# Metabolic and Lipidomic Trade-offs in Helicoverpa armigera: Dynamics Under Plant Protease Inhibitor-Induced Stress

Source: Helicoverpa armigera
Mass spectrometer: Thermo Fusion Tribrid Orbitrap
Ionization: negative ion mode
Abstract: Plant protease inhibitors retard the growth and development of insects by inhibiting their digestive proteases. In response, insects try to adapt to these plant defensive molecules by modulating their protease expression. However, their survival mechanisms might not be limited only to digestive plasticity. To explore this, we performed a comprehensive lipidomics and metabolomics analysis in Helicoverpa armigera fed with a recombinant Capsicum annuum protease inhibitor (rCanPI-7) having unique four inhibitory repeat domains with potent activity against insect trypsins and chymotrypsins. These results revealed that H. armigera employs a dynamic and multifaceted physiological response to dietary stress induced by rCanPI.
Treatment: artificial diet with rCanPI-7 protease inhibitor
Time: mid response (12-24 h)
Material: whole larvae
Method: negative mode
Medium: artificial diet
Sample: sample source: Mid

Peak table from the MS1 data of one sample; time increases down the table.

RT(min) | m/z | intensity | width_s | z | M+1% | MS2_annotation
1.78 | 542.2511 | 7.1e5 | 23 | 1 | 21 |
1.78 | 790.5262 | 2.0e5 | 11 | 1 | 43 |
1.80 | 315.2545 | 3.3e6 | 12 | 1 | 21 | C18H35O4-
1.80 | 405.2766 | 1.0e6 | 12 | 1 | 26 | C23H37N2O4-
1.80 | 512.3005 | 3.9e5 | 18 | 1 | 26 |
1.80 | 351.2314 | 1.2e5 | 11 | 1 | 18 |
1.83 | 534.2848 | 2.1e5 | 16 | 1 | 24 | C23H46NNaO9P-
1.83 | 485.0694 | 2.1e5 | 14 | 1 | 15 |
1.86 | 507.2737 | 1.3e6 | 16 | 1 | 28 |
1.89 | 355.2608 | 2.5e6 | 14 | 1 | 20 | C19H35N2O4-
1.89 | 610.2386 | 2.4e5 | 26 | - | - |
1.92 | 504.2742 | 1.9e5 | 18 | 1 | 27 | C24H43NO8P-
1.95 | 367.2606 | 3.5e5 | 14 | 1 | 21 |
1.95 | 518.2902 | 1.9e5 | 14 | 1 | 27 | C25H45NO8P-
1.98 | 666.0609 | 5.0e5 | 16 | 1 | 44 |
2.01 | 538.3159 | 1.1e6 | 16 | 1 | 28 |
2.01 | 450.2632 | 3.7e5 | 16 | 1 | 23 |
2.01 | 293.1801 | 2.6e5 | 14 | 1 | 17 | Myristyl sulfate, C14H30O4S [M-H]-
2.04 | 295.2281 | 3.2e6 | 14 | 1 | 20 | C18H31O3-
2.04 | 571.2896 | 5.3e5 | 14 | 1 | 28 | LPI 16:0, C25H49O12P [M-H]-
2.04 | 363.2157 | 1.5e5 | 12 | 1 | 19 | C19H32NaO5-
2.10 | 452.2788 | 6.2e5 | 12 | 1 | 22 | C21H43NO7P-
2.10 | 293.2127 | 4.7e5 | 16 | 1 | 21 |
2.13 | 325.1846 | 1.5e6 | 12 | 1 | 19 | C18H29O3S-
2.13 | 381.2763 | 6.9e5 | 12 | 1 | 23 | C21H37N2O4-
2.13 | 496.2687 | 2.6e5 | 11 | 1 | 23 | C22H43NO9P-
2.16 | 433.2366 | 2.8e5 | 11 | 1 | 25 | C21H38O7P-
2.16 | 608.3218 | 1.3e5 | 11 | 1 | 27 |
2.19 | 700.3071 | 2.3e5 | 5 | 1 | 35 |
2.28 | 564.3345 | 8.1e7 | 12 | 1 | 29 | C26H50NO7P [M+HCOO]-
2.28 | 1083.6668 | 2.8e6 | 11 | 1 | 62 |
2.28 | 597.3068 | 1.5e6 | 25 | 1 | 30 | LPI 18:1, C27H51O12P [M-H]-
2.28 | 632.3202 | 8.3e5 | 41 | 1 | 27 | C28H52NNaO11P-
2.28 | 476.2678 | 7.6e5 | 14 | - | - |
2.28 | 504.3111 | 5.8e5 | 14 | 1 | 31 | C25H47NO7P-
2.28 | 554.3050 | 2.6e5 | 25 | 1 | 34 |
2.28 | 565.3052 | 1.9e5 | 12 | 1 | 17 |
2.28 | 279.2339 | 1.6e5 | 18 | 1 | 17 |
2.28 | 526.3163 | 1.5e5 | 18 | 1 | 35 |
2.28 | 1151.6546 | 1.2e5 | 12 | 1 | 58 |
2.31 | 476.2812 | 5.8e7 | 23 | 1 | 25 | C23H44NO7P [M-H]-
2.31 | 995.6147 | 3.4e6 | 12 | 1 | 55 |
2.31 | 953.5680 | 1.0e6 | 18 | 1 | 50 |
2.31 | 564.3238 | 8.4e5 | 14 | - | - |
2.31 | 564.3149 | 7.0e5 | 14 | - | - |
2.31 | 1063.6028 | 1.6e5 | 34 | 1 | 72 |
2.31 | 588.3079 | 1.2e5 | 12 | 1 | 28 |
2.34 | 476.2733 | 8.7e5 | 20 | - | - |
2.39 | 522.2855 | 2.0e6 | 34 | 1 | 27 | C24H45NO9P-
2.39 | 369.2770 | 1.8e5 | 25 | 1 | 20 | C20H37N2O4-
2.45 | 407.2934 | 1.3e7 | 16 | 1 | 25 | C23H40N2O4 [M-H]-
2.45 | 884.5815 | 1.0e6 | 14 | 1 | 52 |
2.45 | 297.2444 | 7.6e5 | 28 | 1 | 19 | C18H33O3-
2.45 | 926.6287 | 4.1e5 | 14 | 1 | 54 |
2.45 | 615.3563 | 4.0e5 | 25 | 1 | 40 |
2.45 | 815.5946 | 3.3e5 | 11 | 1 | 50 |
2.45 | 893.5861 | 2.5e5 | 11 | 1 | 54 |
2.48 | 485.2833 | 3.9e6 | 34 | 1 | 32 |
2.48 | 613.3403 | 1.6e5 | 32 | - | - |
2.48 | 443.2699 | 1.2e5 | 16 | 1 | 30 |
2.63 | 509.2896 | 2.9e5 | 18 | 1 | 25 |
2.69 | 544.2676 | 6.2e5 | 41 | 1 | 25 |
2.75 | 612.2544 | 2.0e5 | 25 | 1 | 27 |
2.78 | 700.3074 | 1.7e5 | 25 | 1 | 31 |
2.81 | 339.2004 | 4.1e5 | 25 | 1 | 19 |
2.81 | 561.3298 | 1.8e5 | 14 | 1 | 29 |
2.87 | 366.2654 | 1.5e5 | 16 | 1 | 24 |
2.90 | 545.2761 | 3.3e5 | 16 | 1 | 34 |
2.93 | 372.2759 | 1.5e5 | 14 | 1 | 20 |
2.99 | 540.3320 | 8.6e6 | 14 | 1 | 28 |
2.99 | 608.3190 | 5.4e5 | 14 | 1 | 28 | C26H52NNaO11P-
3.02 | 676.3066 | 2.4e5 | 16 | 1 | 29 |
3.02 | 744.2944 | 1.3e5 | 16 | 1 | 29 |
3.13 | 435.2521 | 1.5e5 | 14 | 1 | 23 | C21H40O7P-
3.16 | 383.2920 | 4.1e6 | 11 | 1 | 22 | C21H39N2O4-
3.16 | 451.2795 | 2.8e5 | 11 | - | - |
3.16 | 519.2670 | 1.3e5 | 11 | - | - |
3.22 | 770.3100 | 1.3e5 | 22 | 1 | 29 |
3.30 | 566.3484 | 2.6e7 | 13 | 1 | 29 | C26H52NO7P [M+HCOO]-
3.30 | 452.2791 | 1.0e6 | 15 | 1 | 24 |
3.30 | 634.3350 | 9.2e5 | 21 | 1 | 30 | C28H54NNaO11P-
3.30 | 1087.6963 | 4.9e5 | 10 | 1 | 60 |
3.30 | 702.3226 | 2.6e5 | 22 | 1 | 30 |
3.30 | 506.3259 | 1.7e5 | 13 | 1 | 30 |
3.30 | 556.3191 | 1.5e5 | 17 | 1 | 29 | C26H52ClNO7P-
3.30 | 1155.6840 | 1.3e5 | 13 | 1 | 56 |
3.30 | 1061.6809 | 1.0e5 | 13 | 1 | 54 |
3.33 | 999.6440 | 5.5e5 | 13 | 1 | 55 |
3.33 | 566.3378 | 3.2e5 | 15 | - | - |
3.33 | 1067.6312 | 1.3e5 | 15 | 1 | 56 |
3.33 | 973.6289 | 1.1e5 | 12 | 1 | 45 |
3.36 | 478.2950 | 1.8e7 | 31 | 1 | 25 |
3.39 | 546.2823 | 5.7e5 | 24 | 1 | 25 |
3.39 | 957.5969 | 1.6e5 | 12 | 1 | 50 |
3.51 | 614.2699 | 1.8e5 | 19 | 1 | 30 |
3.54 | 485.2829 | 1.2e6 | 64 | 1 | 32 |
3.54 | 325.2752 | 2.1e5 | 12 | 1 | 18 | C20H37O3-
3.54 | 477.2957 | 1.8e5 | 32 | - | - |
3.54 | 470.3497 | 1.4e5 | 14 | 1 | 26 |
3.57 | 409.3078 | 8.1e6 | 16 | 1 | 25 | C23H41N2O4-
3.57 | 299.2595 | 2.9e5 | 26 | 1 | 21 |
3.57 | 336.2549 | 2.3e5 | 21 | 1 | 20 |
3.57 | 477.2986 | 1.8e5 | 23 | - | - |
3.65 | 1050.6306 | 1.2e5 | 19 | 1 | 61 |
3.68 | 1013.5647 | 1.3e6 | 19 | 1 | 65 |
3.68 | 962.5779 | 6.0e5 | 21 | 1 | 57 |
3.71 | 529.2819 | 7.8e6 | 21 | 1 | 33 |
3.71 | 592.3629 | 1.6e5 | 17 | 1 | 31 | LPC 20:2, C28H54NO7P [M+HCOO]-
3.83 | 395.2443 | 3.6e5 | 18 | 1 | 24 |
3.83 | 717.4232 | 2.2e5 | 18 | 1 | 45 |
3.83 | 368.2809 | 1.4e5 | 27 | 1 | 23 | C21H38NO4-
3.83 | 671.4179 | 1.1e5 | 21 | 1 | 44 |
3.89 | 554.3471 | 2.5e5 | 18 | 1 | 30 |
3.91 | 269.2125 | 1.0e6 | 20 | 1 | 18 | C16H29O3-
3.91 | 294.1794 | 1.0e5 | 57 | - | - |
3.94 | 295.2280 | 3.3e5 | 28 | 1 | 20 | C18H31O3-
3.94 | 447.0924 | 2.2e5 | 14 | 1 | 13 |
3.94 | 297.2437 | 2.2e5 | 23 | 1 | 22 | C18H33O3-
3.94 | 495.2427 | 1.4e5 | 18 | 1 | 27 |
3.94 | 614.2696 | 1.2e5 | 27 | - | - |
3.94 | 350.2703 | 1.1e5 | 14 | 1 | 24 |
3.94 | 525.3358 | 1.1e5 | 28 | 1 | 35 |
3.97 | 753.4958 | 1.3e5 | 16 | 1 | 53 |
4.03 | 563.3444 | 2.0e5 | 14 | 1 | 31 |
4.06 | 519.2525 | 7.6e5 | 30 | 1 | 31 |
4.06 | 293.1761 | 5.4e5 | 72 | - | - | C17H25O4-
4.06 | 1003.5355 | 2.1e5 | 27 | 1 | 63 |
4.15 | 271.2280 | 1.1e5 | 14 | 1 | 15 |
4.36 | 389.2466 | 4.8e5 | 20 | 1 | 24 |
4.36 | 399.2753 | 4.6e5 | 16 | 1 | 23 |
4.60 | 773.4488 | 1.8e5 | 14 | 1 | 47 |
4.60 | 727.4437 | 1.0e5 | 12 | 1 | 39 | C42H63O10-
4.77 | 653.4068 | 7.7e5 | 12 | 1 | 42 |
4.77 | 621.3285 | 3.5e5 | 14 | 1 | 30 |
4.83 | 568.3627 | 8.5e5 | 16 | 1 | 32 |
4.89 | 769.4155 | 3.5e5 | 18 | 1 | 44 | C41H60F3O10-
4.95 | 815.4054 | 4.6e5 | 18 | 1 | 58 |
4.98 | 701.4283 | 5.4e6 | 18 | 1 | 44 | C40H61O10-
4.98 | 655.4225 | 2.3e6 | 18 | 1 | 42 | C39H59O8-
4.98 | 691.3997 | 1.6e6 | 18 | 1 | 44 |
4.98 | 271.2281 | 7.2e5 | 25 | 1 | 18 | C16H31O3-
4.98 | 718.4180 | 4.3e5 | 18 | 1 | 45 |
4.98 | 795.2746 | 2.2e5 | 14 | 1 | 47 |
4.98 | 783.3350 | 1.7e5 | 18 | 1 | 39 |
4.98 | 740.4393 | 1.2e5 | 18 | 1 | 39 |
5.01 | 681.2973 | 3.1e5 | 11 | 1 | 37 |
5.01 | 411.3231 | 1.1e5 | 18 | 1 | 26 |
5.04 | 327.1271 | 3.3e5 | 16 | 1 | 9 |
5.04 | 449.3123 | 1.5e5 | 14 | 1 | 24 |
5.04 | 554.3285 | 1.1e5 | 14 | 1 | 41 |
5.07 | 378.3015 | 2.2e5 | 14 | 1 | 26 |
5.13 | 497.2582 | 3.0e5 | 12 | 1 | 27 |
5.22 | 480.3097 | 7.9e5 | 16 | 1 | 26 |
5.25 | 568.3623 | 8.5e5 | 16 | 1 | 30 |
5.28 | 623.3805 | 6.0e5 | 14 | 1 | 35 |
5.31 | 426.3015 | 1.2e5 | 16 | 1 | 33 |
5.34 | 297.2435 | 3.6e5 | 30 | 1 | 19 | C18H33O3-
5.36 | 585.3582 | 9.1e5 | 14 | 1 | 33 |
5.36 | 575.3294 | 4.6e5 | 16 | 1 | 34 |
5.36 | 699.3357 | 2.5e5 | 14 | 1 | 45 |
5.36 | 539.3527 | 1.1e5 | 14 | 1 | 32 | C29H51N2O5S-
5.36 | 602.3484 | 1.1e5 | 16 | 1 | 33 |
5.54 | 463.2890 | 1.1e5 | 16 | 1 | 28 |
5.57 | 582.8811 | 1.1e5 | 166 | 1 | 13 |
5.63 | 375.2752 | 1.3e5 | 21 | 1 | 31 |
5.63 | 656.8855 | 1.3e5 | 133 | - | - |
5.69 | 401.2909 | 6.3e5 | 20 | 1 | 23 |
5.69 | 597.3285 | 1.3e5 | 18 | 1 | 34 |
5.72 | 513.3587 | 6.7e5 | 18 | 1 | 36 | C32H49O5-
5.72 | 581.3464 | 1.1e5 | 16 | 1 | 37 |
5.81 | 391.2622 | 1.4e6 | 21 | 1 | 23 |
5.84 | 392.3170 | 5.4e5 | 20 | 1 | 25 |
5.84 | 635.5260 | 2.9e5 | 11 | 1 | 43 |
5.84 | 621.4376 | 2.3e5 | 37 | 1 | 43 |
5.84 | 378.9185 | 1.8e5 | 164 | 1 | 7 |
5.87 | 279.2330 | 1.8e6 | 20 | 1 | 20 |
5.87 | 379.1583 | 7.3e5 | 20 | 1 | 14 |
5.87 | 293.1759 | 6.7e5 | 41 | 1 | 19 | C17H25O4-
5.87 | 452.9228 | 5.6e5 | 142 | 1 | 9 |
5.87 | 384.9353 | 4.9e5 | 140 | 1 | 7 |
5.87 | 316.9478 | 4.9e5 | 140 | - | - |
5.87 | 520.9103 | 3.8e5 | 166 | 1 | 9 |
5.87 | 424.1560 | 1.5e5 | 21 | 1 | 18 |
5.87 | 514.8934 | 1.4e5 | 182 | - | - |
5.90 | 891.5271 | 1.4e5 | 13 | 1 | 59 |
5.93 | 248.9605 | 2.7e5 | 166 | 1 | 5 |
5.93 | 446.9060 | 1.4e5 | 207 | - | - |
5.93 | 658.3911 | 1.2e5 | 21 | 1 | 46 |
5.93 | 485.0690 | 1.2e5 | 14 | 1 | 17 |
5.96 | 464.3147 | 4.4e5 | 14 | 1 | 29 | C23H47NO6P-
5.96 | 623.3440 | 2.7e5 | 14 | 1 | 39 |
5.96 | 605.4427 | 2.3e5 | 49 | 1 | 42 | C36H61O7-
6.05 | 299.2591 | 1.3e5 | 14 | 1 | 20 |
6.11 | 466.3303 | 1.5e5 | 16 | 1 | 24 |
6.25 | 509.3306 | 1.9e5 | 17 | 1 | 33 |
6.42 | 561.3580 | 1.5e5 | 15 | 1 | 31 | C28H53N2O7S-
6.45 | 499.2736 | 9.9e5 | 17 | 1 | 28 | C26H43O7S-
6.48 | 510.8814 | 1.2e5 | 79 | 1 | 10 |
6.57 | 525.2893 | 1.2e5 | 30 | 1 | 28 | C28H45O7S-
6.60 | 588.8978 | 2.8e5 | 166 | 1 | 10 |
